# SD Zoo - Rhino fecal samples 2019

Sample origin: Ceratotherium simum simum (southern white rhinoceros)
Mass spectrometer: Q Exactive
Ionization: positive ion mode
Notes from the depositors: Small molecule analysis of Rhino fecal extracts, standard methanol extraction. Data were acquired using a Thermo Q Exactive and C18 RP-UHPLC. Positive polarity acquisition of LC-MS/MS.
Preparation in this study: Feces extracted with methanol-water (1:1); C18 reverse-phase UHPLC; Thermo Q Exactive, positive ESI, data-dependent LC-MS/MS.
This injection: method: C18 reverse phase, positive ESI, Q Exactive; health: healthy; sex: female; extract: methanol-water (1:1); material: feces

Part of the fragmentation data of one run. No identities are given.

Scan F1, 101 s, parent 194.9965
>50%: 135.0440
10-50%: 56.9653, 58.0656, 84.9599, 136.0474
<10%: 107.0493, 169.0174, 187.0282, 194.9966

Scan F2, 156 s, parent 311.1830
>50%: 311.1820
<10%: 88.0100, 257.2989, 293.1330

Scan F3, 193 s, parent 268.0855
>50%: 245.0698
10-50%: 227.0590, 263.0803
<10%: 107.0491, 171.0330, 189.0437, 209.0488

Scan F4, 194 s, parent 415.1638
>50%: 245.0699, 263.0807
10-50%: 227.0593, 415.1624
<10%: 228.1177, 246.0750, 335.4054, 391.3870, 398.1621, 403.1469, 405.9855

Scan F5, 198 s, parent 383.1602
>50%: 58.0656, 159.0679, 340.1181
10-50%: 174.0550, 187.0867, 202.1098, 341.1208, 383.1606
<10%: 158.0603, 160.0726, 203.1151

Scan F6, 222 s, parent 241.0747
>50%: 241.0737
10-50%: 147.0441, 185.0482, 203.0585, 211.0644, 223.0628
<10%: 56.9654, 106.9475, 119.0494, 199.7790

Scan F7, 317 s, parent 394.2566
>50%: 394.2570
10-50%: 376.2576
<10%: 59.8974, 121.1012, 377.2629

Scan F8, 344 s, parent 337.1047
>50%: 337.1037
<10%: 68.9850, 70.8869, 123.0418, 217.9544

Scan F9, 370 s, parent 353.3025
>50%: 353.3030
<10%: 78.8883, 181.0832, 273.2742, 288.1042

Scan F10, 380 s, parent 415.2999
>50%: 415.3033
10-50%: 115.0365, 119.0855
<10%: 52.0220, 54.9880, 64.9776, 209.8891, 241.0579, 255.2095, 273.2207, 359.3977, 372.2837, 397.3102

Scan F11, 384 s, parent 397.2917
>50%: 397.2920
<10%: 123.0423, 129.0728, 209.0781, 249.1584, 303.2232

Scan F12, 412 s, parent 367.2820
>50%: 367.2824
10-50%: 123.0414, 237.1094
<10%: 87.9131, 114.9265, 137.0574, 153.8036, 244.1155, 274.7513

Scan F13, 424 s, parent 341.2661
>50%: 341.2657
<10%: 62.0600, 64.0649, 95.0858, 156.2038, 209.0791

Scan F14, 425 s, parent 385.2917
>50%: 385.2930
10-50%: 123.0416
<10%: 61.9063, 137.0576

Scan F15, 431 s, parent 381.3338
>50%: 381.3336
<10%: 298.8480

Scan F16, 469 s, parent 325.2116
>50%: 325.2111
10-50%: 237.1097
<10%: 59.8875, 98.0315, 123.0412, 138.1415, 246.0488, 314.3636

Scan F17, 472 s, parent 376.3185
>50%: 376.3191
10-50%: 121.0646
<10%: 138.0915, 144.0896, 179.8439, 225.1366, 335.1627

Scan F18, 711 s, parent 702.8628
>50%: 226.9514
10-50%: 90.9767, 158.9642, 362.9266
<10%: 52.9652, 143.0952, 159.1663, 436.1108, 446.9910, 594.7430
